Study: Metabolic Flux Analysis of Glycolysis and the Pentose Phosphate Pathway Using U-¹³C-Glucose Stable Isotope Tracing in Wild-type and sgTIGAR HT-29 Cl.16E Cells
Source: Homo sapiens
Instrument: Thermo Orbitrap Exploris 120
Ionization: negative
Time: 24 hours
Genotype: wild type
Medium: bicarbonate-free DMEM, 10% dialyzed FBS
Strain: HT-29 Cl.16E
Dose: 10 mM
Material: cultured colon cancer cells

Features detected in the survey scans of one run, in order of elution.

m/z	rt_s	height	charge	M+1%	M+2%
170.043	274	7.4e5	-	-	-
341.114	274	2.3e5	-	-	-
91.050	275	1.2e6	-	-	-
149.075	275	5.4e5	-	-	-
286.102	275	2.6e5	-	-	-
234.053	275	2.3e5	-	-	-
127.051	275	1.0e6	1	7	6
148.072	275	2.6e5	-	-	-
109.041	275	2.5e5	-	-	-
672.007	275	2.0e5	1	22	41
230.039	275	1.9e6	1	7	5
150.079	275	9.6e5	-	-	-
128.035	275	4.6e5	1	8	-
235.056	275	3.6e5	-	-	-
227.065	275	6.7e5	1	8	-
223.020	276	1.7e6	-	-	-
158.034	276	2.6e5	-	-	-
130.087	277	4.0e5	-	-	-
387.026	277	1.7e6	1	12	3
492.990	277	3.3e5	-	-	-
509.022	277	2.6e5	-	-	-
672.971	277	2.5e5	1	19	-
116.929	277	6.0e5	-	-	-
574.994	277	5.2e5	-	-	-
715.038	277	1.9e5	-	-	-
551.032	278	7.2e5	1	18	5
633.035	278	5.4e5	1	18	8
410.987	278	4.6e5	1	13	-
345.015	278	3.1e5	-	-	-
821.003	278	2.4e5	-	-	-
469.029	278	9.3e5	-	-	-
656.997	278	6.0e5	-	-	-
739.000	278	4.2e5	-	-	-
427.019	278	2.4e5	1	13	-
116.973	279	3.5e5	-	-	-
194.906	279	3.0e5	-	-	-
154.947	279	5.3e5	-	-	-
116.929	279	8.0e5	-	-	-
165.040	279	5.5e5	-	-	-
160.936	279	2.5e5	-	-	-
172.958	280	4.1e5	-	-	-
134.047	280	2.5e5	-	-	-
645.014	280	2.0e5	1	19	-
200.068	280	5.5e5	-	-	-
112.052	280	4.9e5	-	-	-
130.087	280	4.2e5	-	-	-
77.015	280	4.1e5	-	-	-
563.011	280	3.1e5	1	15	-
644.129	280	2.1e5	1	30	-
378.152	280	2.0e5	-	-	-
331.114	281	7.9e5	1	14	-
562.126	281	3.7e5	1	21	-
114.020	281	3.5e5	-	-	-
399.005	281	3.3e5	-	-	-
195.051	281	1.6e6	-	-	-
137.036	281	1.1e6	-	-	-
171.006	281	8.1e5	-	-	-
176.044	281	6.8e5	-	-	-
152.996	281	6.7e5	-	-	-
480.123	281	5.6e5	1	19	-
183.061	281	5.0e5	-	-	-
72.009	281	4.4e5	-	-	-
481.008	281	4.0e5	1	17	-
110.072	281	3.8e5	-	-	-
234.999	281	3.3e5	-	-	-
134.036	281	2.8e5	-	-	-
483.133	281	2.5e5	-	-	-
155.059	281	2.5e5	-	-	-
253.009	281	2.5e5	-	-	-
375.154	281	2.5e5	-	-	-
156.006	281	2.3e5	-	-	-
174.016	281	2.3e5	-	-	-
113.036	281	1.7e6	-	-	-
165.040	281	1.2e6	1	7	-
91.050	281	1.0e6	-	-	-
295.102	281	8.0e5	1	11	-
139.043	281	7.6e5	-	-	-
93.046	281	6.5e5	-	-	-
401.130	281	5.5e5	-	-	-
737.226	281	5.0e5	1	25	-
136.052	281	4.6e5	-	-	-
168.043	281	4.6e5	-	-	-
411.165	281	2.8e5	-	-	-
259.091	281	2.7e5	-	-	-
322.101	281	2.3e5	-	-	-
398.120	282	1.6e6	1	16	4
114.020	282	8.4e5	-	-	-
92.034	282	6.9e5	-	-	-
142.020	282	6.2e5	-	-	-
216.024	282	6.1e5	-	-	-
89.024	282	5.6e5	-	-	-
106.042	282	4.5e5	-	-	-
272.086	282	4.5e5	1	18	-
658.232	282	3.7e5	-	-	-
95.025	282	3.2e5	-	-	-
155.046	282	2.8e5	-	-	-
175.072	282	2.7e5	-	-	-
251.097	282	2.6e5	-	-	-
90.019	282	2.1e5	-	-	-
265.033	282	2.1e5	-	-	-
253.144	282	2.1e5	-	-	-
197.022	282	1.9e5	-	-	-
213.049	282	1.9e5	-	-	-
308.098	282	9.2e5	1	15	-
573.219	282	8.1e5	1	24	-
152.996	282	7.5e5	-	-	-
78.959	282	6.7e5	-	-	-
576.229	282	5.5e5	1	18	-
655.223	282	5.5e5	1	28	10
228.064	282	4.1e5	-	-	-
299.102	282	3.9e5	1	11	-
740.236	282	3.8e5	1	25	-
388.149	282	3.4e5	-	-	-
285.082	282	3.1e5	-	-	-
257.043	282	2.6e5	-	-	-
75.009	282	2.4e5	-	-	-
819.229	282	2.2e5	1	34	-
324.083	282	2.2e5	-	-	-
78.958	282	2.0e5	-	-	-
203.087	282	5.2e5	-	-	-
292.072	282	2.2e5	-	-	-
108.057	282	1.9e5	-	-	-
189.013	282	8.6e5	-	-	-
190.016	282	7.9e5	-	-	-
192.023	282	5.0e5	-	-	-
184.059	282	3.9e5	-	-	-
258.071	283	1.0e6	-	-	-
72.009	283	8.0e5	-	-	-
259.074	283	6.5e5	-	-	-
361.138	283	5.3e5	-	-	-
261.081	283	4.5e5	1	22	-
209.155	283	4.2e5	1	14	-
246.079	283	4.0e5	-	-	-
248.086	283	3.6e5	-	-	-
168.989	283	3.3e5	-	-	-
191.019	283	3.3e5	-	-	-
260.077	283	2.8e5	-	-	-
84.045	283	2.2e5	-	-	-
144.028	283	1.9e5	-	-	-
427.589	283	6.7e5	2	74	-
186.038	283	6.4e5	-	-	-
364.148	283	4.3e5	1	33	17
362.141	283	3.9e5	-	-	-
120.032	283	2.2e5	-	-	-
233.067	283	2.0e6	-	-	-
235.073	283	1.8e6	1	14	-
281.087	283	1.8e6	-	-	-
282.090	283	1.3e6	-	-	-
284.097	283	7.8e5	1	10	-
427.087	283	7.0e5	-	-	-
237.080	283	5.9e5	-	-	-
283.094	283	4.5e5	-	-	-
424.579	283	4.2e5	2	41	-
133.014	283	2.3e5	-	-	-
458.192	283	6.6e5	-	-	-
236.077	283	5.6e5	-	-	-
459.195	283	4.3e5	1	33	-
88.040	283	3.3e5	-	-	-
461.202	284	2.7e5	-	-	-
508.219	284	2.1e5	-	-	-
190.016	284	1.4e6	-	-	-
192.023	284	1.1e6	-	-	-
186.038	284	7.4e5	-	-	-
191.020	284	4.8e5	-	-	-
389.126	284	3.1e5	-	-	-
187.042	284	4.6e5	-	-	-
189.048	285	4.2e5	-	-	-
353.149	285	2.6e5	-	-	-
194.906	285	2.8e5	-	-	-
161.045	285	2.3e5	-	-	-
430.196	286	2.8e5	-	-	-
90.019	286	5.7e5	-	-	-
415.146	286	4.6e5	-	-	-
87.009	286	8.6e5	-	-	-
478.141	286	6.0e5	1	15	-
189.013	286	4.5e5	-	-	-
493.192	286	3.0e5	-	-	-
416.145	287	7.9e5	-	-	-
106.042	287	7.2e5	-	-	-
404.105	287	3.4e5	-	-	-
116.929	287	8.0e5	-	-	-
278.981	287	3.5e5	-	-	-
172.022	287	2.2e5	-	-	-
308.099	288	1.6e6	1	17	-
90.019	288	1.4e6	-	-	-
311.109	288	9.8e5	1	10	-
76.031	288	8.7e5	-	-	-
317.129	288	7.0e5	-	-	-
106.042	288	6.7e5	-	-	-
177.040	288	6.0e5	-	-	-
286.124	288	5.6e5	-	-	-
162.068	288	4.2e5	-	-	-
318.132	288	3.8e5	-	-	-
158.939	288	2.4e5	-	-	-
177.069	288	2.1e5	-	-	-
71.014	288	1.9e5	-	-	-
118.051	288	1.8e6	1	4	-
185.076	288	6.8e5	-	-	-
92.034	288	5.0e5	-	-	-
574.994	288	4.1e5	-	-	-
101.024	288	3.2e5	-	-	-
301.125	288	2.3e5	-	-	-
821.003	288	1.9e5	1	24	-
359.119	288	8.9e5	1	15	-
117.019	288	8.4e5	-	-	-
165.040	288	7.5e5	1	6	-
367.105	288	6.6e5	1	14	-
159.030	288	5.7e5	-	-	-
99.009	288	5.1e5	-	-	-
125.024	288	4.6e5	-	-	-
85.029	288	4.5e5	-	-	-
93.046	288	3.0e5	-	-	-
739.000	288	2.7e5	1	26	-
97.030	288	2.5e5	-	-	-
123.048	288	2.1e5	-	-	-
167.066	288	1.9e5	-	-	-
203.087	288	5.7e5	-	-	-
410.987	288	4.7e5	1	12	-
672.971	288	2.0e5	-	-	-
202.079	289	1.0e6	1	15	-
195.051	289	5.4e5	1	8	-
656.997	289	5.0e5	-	-	-
633.035	289	2.9e5	-	-	-
77.015	289	2.1e5	-	-	-
469.029	289	5.6e5	-	-	-
509.022	289	2.3e5	-	-	-
492.990	289	3.5e5	-	-	-
427.019	289	2.5e5	1	18	-
387.026	290	8.6e5	-	-	-
105.039	290	4.7e5	-	-	-
345.015	290	2.6e5	-	-	-
551.032	290	4.0e5	-	-	-
590.967	290	1.9e5	-	-	-
194.906	290	5.1e5	-	-	-
267.049	290	4.2e5	-	-	-
92.034	290	4.2e5	-	-	-
116.929	291	7.9e5	-	-	-
290.137	292	1.9e5	-	-	-
116.072	292	6.8e5	1	6	-
194.906	292	6.0e5	-	-	-
247.032	292	2.2e5	-	-	-
146.966	292	2.0e6	-	-	-
91.050	293	7.1e5	-	-	-
328.984	293	2.4e5	-	-	-
116.973	294	3.6e5	-	-	-
194.906	295	7.3e5	-	-	-
116.929	295	9.1e5	-	-	-
168.989	295	2.5e5	-	-	-
143.991	295	7.7e5	-	-	-
168.989	299	2.5e5	-	-	-
116.929	299	7.8e5	-	-	-
194.906	300	8.1e5	-	-	-
292.080	300	1.2e6	-	-	-
286.060	300	2.5e5	1	13	-
168.025	301	4.6e5	-	-	-
374.083	301	2.5e5	-	-	-
103.004	302	2.7e5	-	-	-
143.991	303	7.6e5	-	-	-
179.056	304	2.9e5	-	-	-
119.947	304	1.9e5	-	-	-
265.033	305	3.5e5	-	-	-
116.929	305	8.0e5	-	-	-
134.895	305	3.9e5	-	-	-
140.012	306	3.8e5	-	-	-
152.996	306	9.4e5	-	-	-
400.037	306	2.8e5	-	-	-
624.064	306	1.9e5	1	19	-
92.034	306	4.0e5	-	-	-
460.058	306	3.9e5	-	-	-
190.074	306	3.3e5	-	-	-
118.069	306	2.9e5	-	-	-
189.070	306	1.9e5	-	-	-
168.989	307	3.1e5	-	-	-
152.996	307	1.4e6	1	3	-
302.036	307	5.2e5	1	10	11
378.055	307	4.2e5	-	-	-
114.056	307	3.3e5	-	-	-
195.051	307	3.3e5	-	-	-
236.031	307	3.0e5	-	-	-
666.143	307	2.8e5	1	30	-
467.060	307	2.7e5	-	-	-
429.104	307	2.3e5	-	-	-
167.997	307	2.2e5	-	-	-
296.052	307	2.0e6	1	11	2
202.079	307	9.5e5	1	14	-
688.124	307	9.0e5	1	27	11
78.959	307	9.0e5	-	-	-
454.096	307	8.6e5	1	16	14
203.087	307	4.9e5	-	-	-
770.127	307	4.3e5	1	26	11
925.162	307	4.2e5	1	24	-
691.134	307	3.2e5	1	21	17
313.974	307	3.1e5	-	-	-
215.045	307	2.9e5	-	-	-
473.068	307	2.6e5	1	20	-
903.181	307	2.5e5	-	-	-
852.131	307	2.0e5	1	30	-
928.172	307	2.0e5	1	27	-
156.006	307	1.9e5	-	-	-
779.311	308	1.5e6	1	12	8
759.244	308	9.9e5	1	28	13
533.089	308	7.1e5	-	-	-
771.284	308	4.9e5	1	17	17
615.092	308	4.9e5	1	24	12
777.304	308	3.9e5	1	73	-
697.096	308	3.1e5	1	21	-
536.100	308	2.0e5	-	-	-
568.205	308	1.6e6	1	8	6
627.251	308	6.7e5	-	-	-
607.184	308	4.7e5	1	25	-
272.007	308	2.9e5	-	-	-
459.194	308	2.3e5	-	-	-
619.224	308	2.2e5	-	-	-
571.215	308	2.0e5	-	-	-
130.087	308	3.8e5	-	-	-
542.061	308	3.3e5	1	15	-
324.094	308	2.9e5	1	20	-
389.126	308	2.2e5	-	-	-
416.145	309	1.0e6	-	-	-
223.020	310	4.2e5	1	9	-
305.023	311	6.3e5	-	-	-
469.029	311	2.9e5	1	14	-
345.015	311	2.1e5	1	10	-
146.966	311	2.0e6	-	-	-
217.003	311	5.6e5	-	-	-
387.026	311	4.8e5	-	-	-
143.991	311	7.2e5	1	3	-
551.032	312	2.3e5	-	-	-
656.997	312	2.2e5	-	-	-
116.072	312	2.1e5	-	-	-
116.929	312	7.9e5	-	-	-
410.987	312	3.2e5	-	-	-
574.994	312	2.6e5	1	16	-
116.929	313	7.7e5	-	-	-
116.973	314	3.4e5	-	-	-
353.079	314	4.1e5	-	-	-
354.083	314	2.0e5	-	-	-
351.073	314	6.6e5	-	-	-
352.076	314	6.2e5	-	-	-
346.056	314	3.9e5	1	14	-
194.906	314	1.2e6	-	-	-
110.985	315	3.8e5	-	-	-
167.066	315	3.2e5	-	-	-
78.959	315	1.1e6	-	-	-
296.973	315	2.5e5	-	-	-
276.102	315	1.9e5	-	-	-
194.906	315	1.1e6	-	-	-
161.046	316	5.2e5	1	7	18
167.066	316	5.5e5	-	-	-
165.059	316	2.3e5	1	19	-
116.929	317	7.4e5	-	-	-
674.151	317	4.9e5	-	-	-
669.135	317	3.4e5	1	23	10
675.155	317	3.9e5	1	63	31
447.034	318	2.0e5	-	-	-
321.130	319	2.2e5	1	14	-
754.139	319	4.8e5	-	-	-
74.682	319	2.3e5	-	-	-
694.117	320	7.3e5	-	-	-
572.069	320	6.1e5	-	-	-
134.895	320	5.0e5	-	-	-
654.073	320	4.1e5	1	68	42
749.122	320	3.1e5	1	23	-
734.110	320	2.4e5	1	60	35
649.056	320	2.3e5	1	22	-
540.054	320	1.7e6	1	16	7
150.059	320	9.7e5	-	-	-
193.026	320	6.7e5	-	-	-
695.121	320	5.8e5	1	59	32
689.101	320	5.6e5	1	17	10
548.081	320	4.9e5	-	-	-
573.073	320	4.9e5	1	59	27
567.052	320	4.6e5	1	18	-
134.047	320	3.6e5	-	-	-
195.033	320	2.6e5	-	-	-
132.049	320	2.3e5	-	-	-
549.084	320	1.1e6	-	-	-
323.093	320	5.0e5	1	35	-
320.083	320	4.4e5	-	-	-
755.142	320	3.2e5	1	68	40
544.067	320	3.2e5	-	-	-
662.102	321	9.2e5	1	24	-
318.077	321	8.2e5	1	15	-
671.132	321	6.0e5	-	-	-
322.090	321	4.4e5	-	-	-
187.984	321	4.3e5	-	-	-
670.129	321	2.7e5	-	-	-
231.023	321	2.1e5	-	-	-
191.020	321	1.7e6	-	-	-
130.042	321	1.1e6	-	-	-
102.056	321	8.6e5	-	-	-
100.934	321	7.3e5	-	-	-
236.040	321	6.9e5	-	-	-
196.036	321	6.2e5	-	-	-
104.063	321	5.4e5	-	-	-
197.040	321	4.2e5	-	-	-
235.037	321	3.9e5	-	-	-
234.034	321	2.1e5	-	-	-
308.083	321	1.9e5	-	-	-
147.049	321	8.2e5	-	-	-
